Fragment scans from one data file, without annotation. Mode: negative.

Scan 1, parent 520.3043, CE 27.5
{"mass_to_charge": [78.9577,195.1384,242.0796,277.2171,295.2276,296.2310,520.3042], "relInt": [8,15,4,14,100,9,19]}

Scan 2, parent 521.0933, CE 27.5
{"mass_to_charge": [59.0125,60.9917,71.0125,87.0075,88.9867,89.0232,101.0232,191.0552,311.0927,341.1389], "relInt": [48,15,26,10,100,23,14,21,13,13]}

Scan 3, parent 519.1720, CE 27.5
{"mass_to_charge": [59.0125,71.0125,89.0231,95.0126,101.0232,113.0234,123.0441,155.0341,191.0555,519.1711], "relInt": [47,49,38,30,80,30,39,100,35,47]}

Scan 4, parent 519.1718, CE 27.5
{"mass_to_charge": [59.0125,71.0125,89.0232,101.0232,113.0232,131.0340,149.0446,155.0341,191.0554,519.1710], "relInt": [100,80,88,82,28,31,47,84,42,36]}

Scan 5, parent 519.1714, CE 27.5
{"mass_to_charge": [59.0125,71.0125,89.0231,95.0126,101.0232,131.0339,149.0445,155.0340,191.0554,519.1704], "relInt": [100,68,81,29,71,27,43,92,44,44]}

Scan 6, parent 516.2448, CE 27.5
{"mass_to_charge": [61.9870], "relInt": [100]}

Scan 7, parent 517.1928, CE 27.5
{"mass_to_charge": [59.0125,61.9871,71.0126,85.0283,89.0232,93.0333,101.0232,173.0448,191.0554,306.0749], "relInt": [65,31,39,19,28,17,17,19,100,13]}

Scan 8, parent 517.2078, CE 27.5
{"mass_to_charge": [133.0285,134.0365,137.0234,177.0186,178.0263,191.0552,306.0745,327.1602,345.1704,371.1497], "relInt": [69,41,33,26,89,20,100,36,58,19]}

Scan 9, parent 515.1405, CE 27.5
{"mass_to_charge": [59.0124,69.0332,71.0125,89.0232,101.0232,135.0442,167.0706,195.0656,471.1504,515.1403], "relInt": [50,62,45,43,100,46,89,50,74,58]}

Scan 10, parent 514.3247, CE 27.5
{"mass_to_charge": [61.9870,135.0442,179.0344,191.0556,353.0876], "relInt": [100,8,7,14,8]}

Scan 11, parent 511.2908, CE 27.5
{"mass_to_charge": [83.0490,163.1118,171.1018,209.1176,210.1210,227.1284,247.1338,449.2524,475.2680,511.2927], "relInt": [6,4,33,100,6,9,10,3,4,4]}

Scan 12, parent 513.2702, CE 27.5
{"mass_to_charge": [59.0125,71.0126,101.0233,113.0233,165.1276,191.0554,247.2063,291.1965,292.1998,333.2077], "relInt": [69,5,5,6,14,7,8,100,10,5]}

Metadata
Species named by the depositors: Lonicera japonica
Instrument: Q Exactive
Study: Reference metabolome of Lonicera japonica, several tissues, redundant spectra removed
